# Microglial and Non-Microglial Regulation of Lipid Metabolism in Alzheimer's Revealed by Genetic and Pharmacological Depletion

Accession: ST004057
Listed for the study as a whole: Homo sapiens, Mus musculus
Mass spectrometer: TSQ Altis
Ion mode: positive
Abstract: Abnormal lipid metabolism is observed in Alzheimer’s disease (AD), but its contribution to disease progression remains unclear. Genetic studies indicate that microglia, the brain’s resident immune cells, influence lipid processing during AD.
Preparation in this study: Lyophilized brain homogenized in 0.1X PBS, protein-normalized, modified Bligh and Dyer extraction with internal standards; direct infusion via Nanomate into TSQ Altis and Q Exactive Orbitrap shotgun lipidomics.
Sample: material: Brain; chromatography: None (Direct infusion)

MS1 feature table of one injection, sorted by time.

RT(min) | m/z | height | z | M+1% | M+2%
6.35 | 883.9 | 3.5e5 | - | - | -
6.35 | 986.7 | 3.5e5 | - | - | -
6.37 | 931.8 | 3.8e5 | - | - | -
6.37 | 978.7 | 3.7e5 | - | - | -
6.37 | 995.1 | 3.7e5 | - | - | -
6.37 | 778.8 | 3.5e5 | - | - | -
6.38 | 643.9 | 3.7e5 | - | - | -
6.38 | 619.7 | 3.5e5 | - | - | -
6.38 | 997.8 | 3.3e5 | - | - | -
6.39 | 719.9 | 2.8e5 | - | - | -
6.39 | 905.0 | 2.8e5 | - | - | -
6.41 | 677.9 | 3.7e5 | - | - | -
6.41 | 973.8 | 3.7e5 | - | - | -
6.41 | 954.8 | 3.4e5 | - | - | -
6.41 | 644.8 | 2.7e5 | - | - | -
6.42 | 922.0 | 2.9e5 | - | - | -
6.42 | 886.0 | 2.3e5 | - | - | -
6.43 | 935.4 | 3.6e5 | - | - | -
6.43 | 900.9 | 3.1e5 | - | - | -
6.45 | 620.7 | 3.5e5 | - | - | -
6.46 | 705.9 | 3.8e5 | - | - | -
6.46 | 831.9 | 2.7e5 | - | - | -
6.47 | 923.3 | 3.7e5 | - | - | -
6.47 | 846.8 | 3.3e5 | - | - | -
6.47 | 697.9 | 2.7e5 | - | - | -
6.49 | 689.8 | 3.8e5 | - | - | -
6.49 | 671.1 | 3.5e5 | - | - | -
6.50 | 893.9 | 3.7e5 | - | - | -
6.50 | 927.9 | 3.5e5 | - | - | -
6.51 | 717.0 | 3.7e5 | - | - | -
6.51 | 939.0 | 2.4e5 | - | - | -
6.53 | 975.2 | 3.8e5 | - | - | -
6.53 | 987.4 | 3.7e5 | - | - | -
6.53 | 648.8 | 3.3e5 | - | - | -
6.54 | 758.8 | 3.2e5 | - | - | -
6.54 | 659.9 | 3.2e5 | - | - | -
6.55 | 653.8 | 3.7e5 | - | - | -
6.55 | 644.8 | 3.4e5 | - | - | -
6.57 | 964.0 | 3.7e5 | - | - | -
6.57 | 731.9 | 3.5e5 | - | - | -
